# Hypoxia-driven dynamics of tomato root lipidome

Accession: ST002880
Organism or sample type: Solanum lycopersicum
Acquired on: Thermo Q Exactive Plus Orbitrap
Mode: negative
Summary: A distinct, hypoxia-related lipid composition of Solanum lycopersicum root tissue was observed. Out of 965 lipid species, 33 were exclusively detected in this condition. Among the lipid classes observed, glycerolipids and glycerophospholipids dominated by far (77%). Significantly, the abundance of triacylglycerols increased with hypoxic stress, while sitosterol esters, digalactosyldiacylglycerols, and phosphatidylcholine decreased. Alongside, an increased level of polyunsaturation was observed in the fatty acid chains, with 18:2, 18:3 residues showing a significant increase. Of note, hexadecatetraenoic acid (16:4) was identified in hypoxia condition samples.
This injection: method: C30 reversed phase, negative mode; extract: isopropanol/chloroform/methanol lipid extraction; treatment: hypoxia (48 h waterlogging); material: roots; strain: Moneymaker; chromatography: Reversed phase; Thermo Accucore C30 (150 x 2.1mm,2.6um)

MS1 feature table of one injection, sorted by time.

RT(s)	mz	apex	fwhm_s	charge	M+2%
339	130.9276	1.9e5	3	-	-
339	144.9172	8.6e4	6	-	-
339	115.9590	7.9e4	3	-	-
340	134.8935	4.3e5	2	-	-
340	115.9235	8.0e4	22	-	-
342	144.9795	6.5e4	2	-	-
343	100.9244	3.2e5	4	-	-
343	130.9276	2.1e5	5	-	-
343	144.9163	8.3e4	24	-	-
343	121.0280	2.2e5	4	-	-
345	115.9600	7.6e4	10	-	-
346	113.9248	5.2e5	3	-	-
346	101.9226	1.1e5	34	-	-
347	144.9165	7.5e4	9	-	-
348	144.9794	6.5e4	6	-	-
349	117.9176	3.5e5	8	-	-
349	130.9276	2.0e5	4	-	-
349	144.9168	7.5e4	7	-	-
349	193.9306	6.0e4	11	-	-
350	118.9228	5.3e5	21	-	-
350	114.9326	3.1e5	21	-	-
350	100.9244	3.0e5	14	-	-
350	115.8792	7.7e4	9	-	-
350	371.8856	6.9e4	41	-	-
350	115.9152	6.7e4	7	-	-
351	144.8662	7.0e4	9	-	-
352	200.8581	5.1e5	432	-	-
352	279.0720	3.1e5	3	1	-
352	130.9276	1.9e5	4	-	-
352	144.9172	7.3e4	3	-	-
353	133.9223	4.5e5	9	-	-
353	117.9238	1.2e5	45	-	-
353	115.9232	8.0e4	4	-	-
353	115.9594	8.2e4	9	-	-
353	144.9781	7.2e4	13	-	-
355	112.9798	8.4e4	5	-	-
356	113.0229	1.3e5	5	-	-
356	158.9811	6.2e4	7	-	-
357	356.1651	6.4e4	14	-	-
357	117.9176	3.2e5	7	-	-
357	130.9276	2.0e5	7	-	-
357	158.9820	6.5e4	5	-	-
358	115.9158	6.6e4	5	-	-
358	148.9378	6.4e4	24	-	-
358	112.9801	9.1e4	5	-	-
359	115.9246	6.8e4	7	-	-
360	121.0281	3.1e5	112	-	-
361	279.0720	2.7e5	2	-	-
361	101.9226	9.0e4	9	-	-
361	251.0406	6.2e4	3	-	-
362	112.9448	9.5e4	9	-	-
362	115.8789	7.8e4	7	-	-
362	112.9799	1.1e5	6	-	-
362	115.9149	8.1e4	5	-	-
363	133.9222	4.5e5	4	-	-
365	133.9223	3.8e5	3	-	-
365	117.9177	3.3e5	6	-	-
365	144.9170	6.5e4	14	-	-
365	100.9244	2.7e5	5	-	-
366	115.9156	6.4e4	7	-	-
368	514.1327	1.6e5	21	1	-
368	158.9808	7.2e4	5	-	-
368	158.9673	6.6e4	17	-	-
368	384.1608	6.4e4	20	-	-
368	158.9106	6.0e4	7	-	-
368	115.8797	6.0e4	7	-	-
369	113.9875	3.7e5	22	-	-
369	146.9222	1.3e5	26	-	-
369	398.1611	6.8e4	20	1	-
369	158.9677	6.6e4	13	-	-
369	158.9084	5.9e4	9	-	-
369	248.9601	1.2e5	8	-	-
370	113.0236	1.2e5	3	-	-
370	255.2328	7.7e4	6	-	-
370	160.9727	3.3e5	29	-	-
370	112.9802	1.1e5	15	-	-
370	112.9882	1.1e5	41	-	-
370	158.9813	7.3e4	11	-	-
370	159.0392	6.7e4	9	-	-
370	301.2384	6.3e4	7	-	-
371	117.9176	3.2e5	6	-	-
371	112.9874	9.0e4	25	-	-
371	114.9884	7.6e4	28	-	-
372	112.9447	1.1e5	5	-	-
373	100.9244	2.7e5	3	-	-
374	144.8650	7.7e4	12	-	-
375	115.9159	7.4e4	8	-	-
376	115.9149	7.4e4	12	-	-
377	114.9326	3.0e5	22	-	-
377	133.9223	4.6e5	14	-	-
377	117.9177	3.7e5	5	-	-
377	100.9245	3.2e5	9	-	-
377	115.8784	8.4e4	12	-	-
377	115.9233	7.4e4	25	-	-
378	115.9234	7.4e4	20	-	-
379	113.0233	9.5e4	4	-	-
379	117.9177	3.3e5	3	-	-
380	114.9326	2.9e5	6	-	-
380	131.9143	2.7e5	18	-	-
380	144.9162	7.7e4	12	-	-
382	115.9604	6.9e4	5	-	-
382	130.9276	2.1e5	22	-	-
383	112.9452	9.4e4	5	-	-
383	260.8988	8.4e4	227	-	-
383	596.3933	7.4e4	9	1	-
383	113.0227	1.2e5	3	-	-
384	115.9152	8.3e4	5	-	-
384	144.9168	8.3e4	13	-	-
384	149.9357	5.7e5	68	-	-
384	112.9798	1.1e5	5	-	-
385	381.1737	3.3e5	10	1	-
385	117.9177	3.1e5	5	-	-
385	134.9205	1.2e5	47	-	-
385	101.9226	9.7e4	33	-	-
386	112.9459	9.5e4	7	-	-
387	130.9276	2.1e5	11	-	-
387	540.1486	1.1e5	10	1	-
387	158.9897	6.1e4	13	-	-
387	115.8799	6.8e4	14	-	-
389	117.9176	3.2e5	5	-	-
389	114.9326	2.9e5	10	-	-
389	112.9804	8.6e4	9	-	-
391	113.0230	1.0e5	2	-	-
391	115.9246	7.4e4	6	-	-
391	244.8484	7.9e4	19	-	-
392	117.9177	3.3e5	5	-	-
392	115.9150	6.9e4	11	-	-
392	118.9228	5.4e5	10	-	-
392	112.9802	6.0e4	14	-	-
393	131.9143	2.8e5	15	-	-
393	213.9179	8.6e4	14	-	-
393	115.9593	8.2e4	15	1	-
393	148.9378	6.0e4	33	-	-
393	371.8856	6.0e4	11	1	-
393	100.9244	2.9e5	4	-	-
393	257.9083	2.6e5	20	-	-
395	335.9120	8.0e4	14	1	-
396	499.3639	8.4e4	25	-	-
396	100.9245	2.9e5	5	-	-
396	130.9276	1.9e5	3	-	-
396	115.9233	8.0e4	38	-	-
396	144.9281	7.8e4	38	-	-
396	135.8935	6.2e4	10	-	-
398	508.3405	2.3e5	10	1	8
398	146.9222	1.0e5	4	-	-
398	115.9600	7.4e4	3	-	-
400	173.9252	2.2e5	113	-	-
400	179.8913	6.5e4	32	-	-
402	118.9244	4.4e5	3	-	-
403	144.9163	8.6e4	24	-	-
403	112.9459	8.5e4	3	-	-
403	115.9151	7.5e4	18	-	-
404	158.9896	6.7e4	13	-	-
404	117.9177	3.6e5	9	-	-
404	101.9226	1.0e5	88	-	-
404	112.9799	8.9e4	8	-	-
404	115.9593	8.8e4	7	-	-
405	113.0227	1.2e5	7	-	-
406	101.9322	3.8e5	41	-	-
406	113.0239	6.7e4	6	-	-
407	112.9448	9.4e4	10	-	-
407	115.8794	8.0e4	4	-	-
407	144.8651	7.6e4	23	-	-
407	147.9200	1.2e5	63	-	-
407	144.8668	7.0e4	9	-	-
408	133.9222	5.3e5	7	-	-
409	114.9326	3.3e5	10	-	-
409	130.9276	2.3e5	19	-	-
410	115.9152	8.2e4	15	-	-
411	112.9801	9.3e4	11	-	-
411	115.8783	8.4e4	19	-	-
411	144.9164	8.3e4	10	-	-
414	117.9177	3.9e5	11	-	-
414	114.9326	3.3e5	4	-	-
414	158.9811	6.6e4	4	-	-
415	100.9244	2.9e5	4	-	-
415	131.9143	2.8e5	17	-	-
416	115.9152	9.0e4	14	-	-
416	115.9599	8.8e4	6	-	-
416	158.9672	7.5e4	3	-	-
417	156.9799	5.5e5	25	-	-
417	130.9276	2.1e5	10	-	-
417	414.1714	1.6e5	18	1	-
417	369.1736	9.8e4	18	1	-
417	134.9205	1.3e5	21	-	-
418	158.9810	6.4e4	8	-	-
418	112.9801	1.3e5	6	-	-
419	158.9896	7.6e4	7	-	-
419	117.9177	3.6e5	8	-	-
419	101.9322	3.6e5	72	-	-
419	112.9454	1.0e5	4	-	-
419	112.9874	8.5e4	18	-	-
419	115.8790	8.2e4	4	-	-
419	158.9813	6.5e4	4	-	-
420	133.9223	4.6e5	11	-	-
420	117.9238	1.1e5	39	-	-
421	112.9805	8.5e4	8	-	-
421	115.9236	8.4e4	17	-	-
421	131.9143	2.4e5	3	-	-
423	113.0230	1.0e5	5	-	-
